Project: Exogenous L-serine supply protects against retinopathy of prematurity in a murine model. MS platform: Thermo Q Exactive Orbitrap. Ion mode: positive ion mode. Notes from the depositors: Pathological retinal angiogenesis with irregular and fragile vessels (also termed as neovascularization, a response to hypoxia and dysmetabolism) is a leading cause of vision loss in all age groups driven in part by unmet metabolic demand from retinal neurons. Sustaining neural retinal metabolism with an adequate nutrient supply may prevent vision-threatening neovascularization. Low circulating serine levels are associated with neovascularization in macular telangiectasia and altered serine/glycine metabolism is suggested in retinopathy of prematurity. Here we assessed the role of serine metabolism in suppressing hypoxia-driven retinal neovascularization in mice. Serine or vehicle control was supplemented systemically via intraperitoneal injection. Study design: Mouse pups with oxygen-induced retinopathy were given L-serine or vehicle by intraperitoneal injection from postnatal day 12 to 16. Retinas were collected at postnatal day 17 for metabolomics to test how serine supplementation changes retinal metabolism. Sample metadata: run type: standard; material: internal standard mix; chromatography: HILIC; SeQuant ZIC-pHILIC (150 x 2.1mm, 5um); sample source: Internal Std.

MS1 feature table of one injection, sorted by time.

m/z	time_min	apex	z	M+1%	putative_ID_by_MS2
103.955	8.62	1.4e5	-	-
213.113	8.62	9.3e4	1	11
200.035	8.62	9.1e4	-	-
156.037	8.62	8.8e4	-	-
109.063	8.66	1.3e6	-	-
158.067	8.66	4.9e5	-	-
156.072	8.69	1.1e7	-	-
138.048	8.69	4.1e6	1	0
155.068	8.69	4.5e5	-	-
107.066	8.69	1.9e5	-	-
91.040	8.69	1.5e5	-	-
137.045	8.69	1.5e5	-	-
157.071	8.69	6.7e4	-	-
139.050	8.73	3.4e5	1	5
103.955	8.89	1.5e5	-	-
104.071	9.03	4.6e5	-	-
103.955	9.10	1.6e5	-	-
152.056	9.10	6.2e4	-	-
233.914	9.15	5.5e5	-	-
235.912	9.17	4.7e5	-	-
229.050	9.22	4.2e5	-	-
103.955	9.28	1.6e5	-	-
105.954	9.35	6.5e4	-	-
128.953	9.38	6.9e4	-	-
118.086	9.56	9.0e5	1	4
105.954	9.58	6.2e4	-	-
239.001	9.68	1.6e5	-	-
103.955	9.70	1.5e5	-	-
149.023	9.72	5.2e5	1	7
237.910	9.72	1.0e5	-	-
123.097	9.79	1.5e5	-	-
124.100	9.84	5.0e6	1	0
77.092	9.84	3.6e6	1	0
76.088	9.84	1.2e5	-	-
192.108	9.91	6.4e6	-	-
145.099	9.91	2.3e6	-	-
174.084	9.91	1.7e6	-	-
130.067	9.91	1.1e6	-	-
127.076	9.91	6.1e5	-	-
191.104	9.91	4.8e5	-	-
156.074	9.91	4.6e5	-	-
98.078	9.91	4.3e5	-	-
101.070	9.91	2.5e5	-	-
236.071	9.91	1.9e5	-	-
214.089	9.91	1.3e5	-	-
124.085	9.91	1.1e5	-	-
173.081	9.91	1.0e5	-	-
144.096	9.93	1.5e5	-	-
103.955	9.93	1.3e5	-	-
103.955	10.11	1.6e5	-	-
348.069	10.16	3.1e5	1	22
268.103	10.16	2.2e5	1	11
136.062	10.16	1.0e5	-	-
203.052	10.34	2.4e5	1	6
103.955	10.39	1.6e5	-	-
128.953	10.51	9.6e4	-	-
103.955	10.67	1.3e5	-	-
122.108	10.69	1.5e5	-	-
122.059	10.74	2.7e5	-	-
116.071	10.76	1.6e5	1	7
121.087	10.76	1.5e5	-	-
166.048	10.76	6.3e4	-	-
122.084	10.78	3.2e7	1	0
75.076	10.78	4.8e6	-	-
121.081	10.78	1.0e6	-	-
74.073	10.78	1.3e5	-	-
122.109	10.85	2.3e5	-	-
122.061	10.85	1.2e5	-	-
122.060	10.87	1.7e5	-	-
172.066	10.94	7.3e4	-	-
205.068	10.96	6.8e4	-	-
103.955	10.98	1.4e5	-	-
124.087	11.03	2.1e5	-	-
103.955	11.07	1.3e5	-	-
89.055	11.21	7.4e5	-	-
148.060	11.21	2.4e5	1	4
198.037	11.21	9.5e4	-	-
153.071	11.21	8.3e4	-	-
154.074	11.24	2.5e6	-	-
136.063	11.24	7.9e5	-	-
130.050	11.24	8.0e4	-	-
84.045	11.24	7.2e4	-	-
88.076	11.26	1.0e5	1	5
139.055	11.30	3.9e5	-	-
134.045	11.30	1.1e5	-	-
183.019	11.30	8.3e4	-	-
92.047	11.33	8.4e4	-	-
185.164	11.42	1.3e5	1	10
103.955	11.42	1.3e5	-	-
125.076	11.53	2.4e6	1	0
78.068	11.53	6.5e5	-	-
107.066	11.53	5.0e5	-	-
124.073	11.53	7.0e4	-	-
169.039	11.58	9.4e4	-	-
170.092	11.58	7.0e4	1	9
428.036	11.63	9.5e4	1	12
132.065	11.70	1.3e5	1	5
72.081	11.84	1.8e5	-	-
103.955	11.86	1.3e5	-	-
174.087	11.86	1.0e5	-	-
128.953	11.86	9.0e4	-	-
94.062	12.00	1.9e6	-	-
132.077	12.07	1.4e6	1	3
158.154	12.07	5.5e5	1	7
160.180	12.07	8.5e4	1	8
169.058	12.07	6.9e4	-	-
147.076	12.14	1.6e6	1	4
130.050	12.14	1.6e6	1	4
84.045	12.14	4.3e5	1	3
252.143	12.14	7.4e4	-	-
365.104	12.16	1.1e6	1	11
381.078	12.16	1.7e5	1	12
360.149	12.16	9.8e4	1	12
133.061	12.16	6.7e4	-	-
189.123	12.28	1.2e5	1	9
148.060	12.30	7.3e4	-	-
103.955	12.33	1.4e5	-	-
198.943	12.35	8.4e4	-	-
124.087	12.37	1.7e5	-	-
254.938	12.37	8.5e4	-	-
105.954	12.37	6.2e4	-	-
176.961	12.44	4.3e5	-	-
200.997	12.44	1.4e5	-	-
256.927	12.44	8.3e4	-	-
157.080	12.47	7.7e4	1	8
165.087	12.53	4.5e6	-	-
118.079	12.53	1.6e6	-	-
156.076	12.53	1.5e6	-	-
110.071	12.53	5.7e5	1	4
89.068	12.53	1.1e5	-	-
164.084	12.56	1.6e5	-	-
152.056	12.56	1.0e5	-	-
258.109	12.56	7.7e4	-	-
364.064	12.62	1.9e5	1	11
106.050	12.65	1.3e5	-	-
176.102	12.65	7.0e4	-	-
110.057	12.67	1.7e6	-	-
92.047	12.67	1.7e5	-	-
86.065	12.67	9.8e4	-	-
79.044	12.74	4.4e5	-	-
76.040	12.74	9.2e4	-	-
277.102	12.78	1.9e5	1	9
146.092	12.78	1.3e5	1	5
249.045	12.85	6.9e4	-	-
142.938	12.96	7.1e4	-	-
220.003	13.07	1.6e5	-	-
142.026	13.10	7.8e5	1	2
164.008	13.12	2.0e5	-	-
103.955	13.12	1.1e5	-	-
283.045	13.12	6.6e4	-	-
185.114	13.14	2.0e5	-	-
167.090	13.14	1.8e5	-	-
176.103	13.14	1.4e5	-	-
159.076	13.14	1.3e5	1	7
104.071	13.21	5.9e5	1	3
86.060	13.21	1.6e5	-	-
87.045	13.21	1.5e5	-	-
103.955	13.24	1.0e5	-	-
103.955	13.33	1.1e5	-	-
427.094	13.33	7.9e4	1	16
103.955	13.53	1.0e5	-	-
613.158	13.63	4.3e5	1	20
307.082	13.63	3.2e5	1	3
635.140	13.63	1.0e5	1	21
184.073	13.65	3.3e6	1	5	C5H15NO4P+
262.050	13.65	3.0e5	1	4
399.144	14.11	2.9e5	-	-
103.955	14.18	1.1e5	-	-
103.955	14.64	1.1e5	-	-
106.086	15.19	1.2e5	-	-
103.955	15.35	1.1e5	-	-
90.092	15.58	1.6e5	-	-
322.076	15.63	7.2e5	1	11
360.032	15.63	1.9e5	1	11
304.065	15.63	8.0e4	1	11
367.134	15.63	6.4e4	-	-
344.058	15.65	8.8e5	1	10
263.082	15.88	7.5e4	-	-
281.047	15.90	1.6e5	-	-
160.180	15.90	9.8e4	-	-
225.126	16.13	7.1e4	-	-
128.953	16.20	8.6e4	-	-
72.081	16.27	2.2e5	-	-
239.001	16.36	2.9e5	-	-
229.050	16.39	4.4e5	1	7
247.108	16.39	9.4e4	-	-
263.037	16.39	7.2e4	-	-
130.097	16.48	1.5e5	-	-
138.105	16.48	7.4e4	-	-
70.066	16.50	7.4e4	-	-
103.955	16.59	9.9e4	-	-
257.932	16.64	3.0e6	1	0
262.887	16.64	7.6e5	-	-
514.857	16.64	1.1e5	-	-
274.958	16.64	8.5e4	-	-
278.861	16.64	8.0e4	-	-
519.813	16.64	6.5e4	-	-
335.909	16.66	1.1e5	-	-
497.831	16.66	6.9e4	-	-
197.988	16.79	2.6e5	-	-
284.869	16.79	2.2e5	-	-
223.045	16.79	1.3e5	-	-
199.008	16.95	6.4e4	-	-
103.955	17.69	1.1e5	-	-
224.094	18.17	2.0e5	-	-
103.955	18.29	9.8e4	-	-
263.037	18.44	8.2e4	-	-
104.107	18.47	9.1e5	1	4
137.071	18.47	1.5e5	1	8
103.955	18.77	1.1e5	-	-
337.898	18.77	9.9e4	-	-
281.047	19.11	1.7e5	-	-
103.955	19.18	9.7e4	-	-
103.955	19.43	8.7e4	-	-
138.058	19.52	6.8e4	-	-
103.955	19.57	9.4e4	-	-
203.150	19.61	2.5e5	1	7
239.001	19.71	3.4e5	1	3
103.955	19.77	9.7e4	-	-
86.097	19.93	2.2e6	-	-
103.955	20.00	8.6e4	-	-
87.100	20.05	1.2e5	-	-
120.048	20.07	8.9e4	-	-
97.992	20.21	2.1e5	1	2
103.955	20.25	9.3e4	-	-
139.018	20.39	1.3e5	-	-
74.097	20.48	1.6e6	-	-
115.087	20.50	1.3e5	-	-
133.097	20.53	6.1e5	1	4
116.071	20.53	5.7e5	1	5
70.066	20.55	1.1e5	1	4
103.955	20.71	9.0e4	-	-
86.097	20.85	8.1e5	-	-
103.955	20.90	9.1e4	-	-
103.955	21.26	9.6e4	-	-
202.921	21.47	6.9e4	-	-
103.955	21.49	8.5e4	-	-
128.953	21.56	1.0e6	1	1
229.050	21.56	5.2e5	-	-
234.917	21.56	1.1e5	-	-
274.909	21.63	6.3e4	-	-
176.875	21.82	2.7e5	-	-
103.955	21.82	8.6e4	-	-
160.901	21.84	9.0e5	1	1
282.839	21.84	9.3e4	-	-
322.831	21.84	7.2e4	-	-
266.865	21.89	1.5e5	-	-
200.893	21.89	6.9e4	-	-
306.857	21.91	1.2e5	-	-
372.829	21.91	7.0e4	-	-
94.930	21.93	3.3e5	-	-
128.953	22.05	4.1e6	1	1
144.927	22.05	2.5e6	1	1
168.945	22.05	2.0e5	-	-
78.956	22.07	5.2e5	-	-
234.917	22.07	3.0e5	-	-
250.891	22.07	2.8e5	-	-
274.909	22.07	1.8e5	1	4
184.919	22.07	1.7e5	-	-
340.881	22.07	8.0e4	-	-
290.883	22.09	2.0e5	-	-
356.855	22.09	1.0e5	-	-
396.847	22.09	7.0e4	-	-
103.955	22.16	8.6e4	-	-
103.955	22.39	8.4e4	-	-
147.112	22.44	8.3e5	1	6
130.086	22.46	5.5e5	1	6
84.081	22.46	3.6e5	1	4
155.127	22.46	1.1e5	-	-
103.955	22.48	8.1e4	-	-
175.160	22.60	7.4e4	-	-
74.097	22.65	1.3e6	-	-
158.092	22.65	1.5e5	1	5
175.118	22.67	9.8e6	1	7
130.097	22.67	1.3e5	1	5
176.116	22.67	1.3e5	1	6
116.071	22.67	9.1e4	1	6
175.076	22.71	7.7e4	-	-
185.127	22.74	4.8e6	-	-
184.123	22.76	1.8e5	-	-
103.955	22.78	9.0e4	-	-
175.161	22.85	7.1e4	-	-
189.134	22.90	8.1e4	-	-
189.159	23.22	1.3e5	1	11
103.955	23.31	8.1e4	-	-
161.128	23.43	5.1e5	1	6
246.181	23.45	6.0e5	1	11
103.955	23.88	8.4e4	-	-
103.955	24.41	7.3e4	-	-
103.955	24.48	7.5e4	-	-
103.955	24.94	7.9e4	-	-
175.144	24.99	6.8e4	-	-
72.081	25.67	3.1e5	-	-
103.956	25.74	7.7e4	-	-
103.956	26.20	6.9e4	-	-
103.956	26.36	6.7e4	-	-
103.956	27.07	6.7e4	-	-
103.956	27.62	6.6e4	-	-
